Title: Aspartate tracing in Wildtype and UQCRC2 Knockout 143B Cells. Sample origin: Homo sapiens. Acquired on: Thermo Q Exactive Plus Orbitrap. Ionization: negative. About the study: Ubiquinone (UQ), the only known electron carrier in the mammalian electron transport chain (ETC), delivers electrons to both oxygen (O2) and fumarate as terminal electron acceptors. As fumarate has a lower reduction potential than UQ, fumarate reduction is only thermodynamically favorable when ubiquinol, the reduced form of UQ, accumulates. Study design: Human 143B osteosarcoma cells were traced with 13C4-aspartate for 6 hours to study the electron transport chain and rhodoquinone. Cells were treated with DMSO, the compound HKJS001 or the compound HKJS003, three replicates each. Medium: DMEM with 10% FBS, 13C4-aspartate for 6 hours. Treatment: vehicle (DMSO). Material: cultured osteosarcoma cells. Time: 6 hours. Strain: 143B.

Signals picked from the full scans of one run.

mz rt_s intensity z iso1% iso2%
848.600 104 2.6e5 1 48 -
121.039 104 2.1e5 - - -
236.096 104 5.8e5 1 10 5
269.139 107 6.7e5 - - -
93.033 108 4.9e6 - - -
171.138 110 9.1e5 - - -
93.033 111 4.9e6 - - -
253.144 111 2.2e5 1 15 -
188.110 111 2.1e5 - - -
209.154 111 2.1e5 - - -
165.040 114 9.3e5 1 4 7
192.048 115 3.4e6 1 11 4
333.091 115 1.3e6 1 15 4
289.101 115 7.6e5 1 16 -
93.033 121 4.9e6 - - -
242.176 122 3.9e5 1 16 -
144.110 124 2.4e5 - - -
107.035 124 2.0e5 - - -
285.126 130 1.0e6 1 14 2
93.033 131 4.9e6 1 7 -
207.011 131 3.6e5 1 11 -
129.054 133 1.7e6 1 7 -
116.078 133 2.0e5 - - -
236.092 133 3.3e5 1 14 -
526.165 133 2.8e5 1 30 -
202.108 134 4.7e5 - - -
89.023 137 2.5e5 - - -
106.040 139 6.2e5 - - -
101.059 139 4.0e5 - - -
213.963 140 7.3e5 1 7 9
116.927 140 3.2e5 - - -
166.053 142 2.0e6 - - -
93.033 146 4.7e6 - - -
134.006 149 7.7e5 1 9 5
89.023 149 2.5e5 - - -
128.034 153 3.0e5 - - -
76.969 153 2.5e5 - - -
91.021 158 4.8e5 - - -
101.059 159 3.7e5 - - -
249.022 164 8.2e5 1 13 4
94.036 164 3.4e5 - - -
116.927 164 3.2e5 - - -
87.044 165 2.2e5 - - -
166.053 168 1.9e6 - - -
94.979 168 6.1e5 - - -
101.059 168 4.5e5 - - -
115.039 168 2.6e5 - - -
121.039 168 2.0e5 - - -
76.969 169 2.5e5 - - -
106.040 175 5.6e5 1 7 -
107.035 175 2.3e5 - - -
101.059 177 4.1e5 - - -
116.927 178 3.4e5 - - -
76.969 180 2.5e5 - - -
93.033 182 4.6e6 - - -
190.053 182 7.7e5 - - -
101.059 184 3.9e5 - - -
116.927 184 3.3e5 - - -
116.927 190 3.6e5 - - -
94.036 191 3.1e5 - - -
87.044 195 2.3e5 - - -
115.075 197 2.3e6 - - -
101.059 197 3.6e5 - - -
128.034 197 3.2e5 - - -
93.033 198 4.7e6 - - -
353.048 198 3.9e5 1 20 4
116.927 198 3.5e5 - - -
76.969 201 2.5e5 - - -
166.053 203 2.0e6 - - -
141.091 203 2.5e5 - - -
89.023 204 2.5e5 - - -
101.059 210 3.9e5 - - -
116.927 210 3.3e5 - - -
87.044 211 2.4e5 - - -
106.040 213 5.9e5 - - -
94.036 213 2.9e5 - - -
141.091 213 2.6e5 - - -
115.039 216 2.1e5 - - -
183.065 217 4.3e5 1 12 -
94.036 219 3.0e5 - - -
101.059 222 3.7e5 - - -
133.990 222 3.4e5 - - -
76.969 222 2.3e5 - - -
85.028 225 2.4e5 - - -
166.053 226 2.1e6 - - -
168.065 226 6.4e5 1 9 -
150.055 226 2.6e5 - - -
116.927 227 3.5e5 - - -
101.059 230 3.5e5 - - -
133.990 232 5.4e5 1 5 -
85.028 232 2.5e5 - - -
93.033 235 4.7e6 - - -
93.033 239 4.8e6 1 7 -
101.059 241 3.6e5 1 6 -
128.034 241 3.0e5 - - -
141.091 241 2.7e5 - - -
76.969 241 2.7e5 - - -
166.053 243 2.3e6 - - -
106.040 243 7.7e5 1 6 -
107.035 243 2.6e5 - - -
116.927 248 3.7e5 - - -
88.039 255 2.9e5 - - -
93.033 257 4.6e6 - - -
146.081 257 2.3e5 - - -
88.039 261 4.6e5 - - -
107.035 261 3.4e5 - - -
109.039 261 2.1e5 - - -
106.040 262 9.6e5 1 6 -
128.034 262 3.3e5 - - -
115.039 262 2.4e5 - - -
98.023 262 2.1e5 - - -
101.059 264 4.0e5 - - -
89.023 264 2.6e5 - - -
121.039 264 2.1e5 - - -
132.055 264 2.1e5 - - -
94.979 267 5.9e5 - - -
128.034 268 2.8e5 - - -
141.091 268 2.5e5 - - -
240.085 270 3.3e5 1 11 -
129.054 270 2.7e5 - - -
87.044 271 2.2e5 - - -
93.033 272 4.6e6 - - -
110.974 272 6.9e5 - - -
94.979 272 5.8e5 - - -
429.191 272 3.6e5 - - -
76.969 272 2.6e5 - - -
218.103 274 3.4e7 1 10 1
459.196 274 5.4e5 1 22 -
322.077 274 2.3e5 - - -
437.214 274 2.3e6 1 20 -
88.039 275 8.1e5 - - -
146.081 275 6.2e5 1 9 -
281.099 275 3.6e5 - - -
445.199 276 3.3e5 1 22 5
110.974 277 6.3e5 - - -
318.028 277 2.9e5 - - -
121.039 277 2.1e5 - - -
106.040 281 6.8e5 - - -
129.054 281 2.9e5 - - -
94.036 284 3.2e5 - - -
93.033 288 4.6e6 - - -
121.039 288 2.1e5 - - -
164.071 290 8.0e6 1 10 -
147.044 290 4.8e5 1 10 -
76.969 290 2.6e5 - - -
166.017 293 2.1e5 - - -
190.071 294 3.4e5 1 10 -
107.035 295 2.4e5 - - -
94.036 297 3.3e5 - - -
116.927 297 3.0e5 - - -
181.050 298 4.6e5 - - -
116.927 304 3.2e5 - - -
101.059 307 3.3e5 - - -
94.036 311 3.0e5 - - -
89.023 316 7.8e5 - - -
76.969 316 2.7e5 - - -
106.040 319 1.1e6 - - -
107.035 319 3.5e5 - - -
160.060 322 3.1e5 - - -
89.023 326 4.7e6 - - -
166.053 326 2.8e6 - - -
101.059 326 3.3e5 - - -
94.036 326 3.1e5 - - -
141.091 326 2.4e5 1 10 -
130.086 327 1.0e7 1 7 -
116.927 327 3.4e5 - - -
76.969 327 3.0e5 - - -
129.054 327 2.5e5 - - -
121.039 327 2.0e5 - - -
169.097 330 3.4e5 1 9 -
101.059 330 3.1e5 - - -
89.023 332 6.7e6 1 4 1
76.969 333 3.0e5 - - -
93.033 335 4.2e6 - - -
121.039 335 2.1e5 - - -
128.034 339 2.2e6 1 7 -
115.039 340 2.3e5 - - -
155.107 342 2.7e5 - - -
131.089 348 5.3e5 - - -
237.091 348 3.0e5 - - -
217.082 349 1.6e6 1 9 -
146.965 351 5.3e5 - - -
150.016 351 2.6e5 - - -
121.039 351 2.3e5 - - -
87.044 351 2.2e5 - - -
101.059 352 3.6e5 - - -
339.123 353 2.4e5 1 17 -
128.034 355 1.5e7 1 6 1
279.060 355 3.4e5 1 11 -
148.042 356 9.4e5 1 6 6
146.965 356 5.2e5 - - -
213.012 356 4.6e5 1 8 -
94.036 356 3.2e5 - - -
129.054 356 3.0e5 - - -
150.016 356 2.6e5 - - -
208.028 359 3.3e5 1 8 -
203.082 361 1.8e6 1 13 -
101.059 361 3.1e5 - - -
89.023 362 7.9e5 - - -
116.927 365 2.8e5 - - -
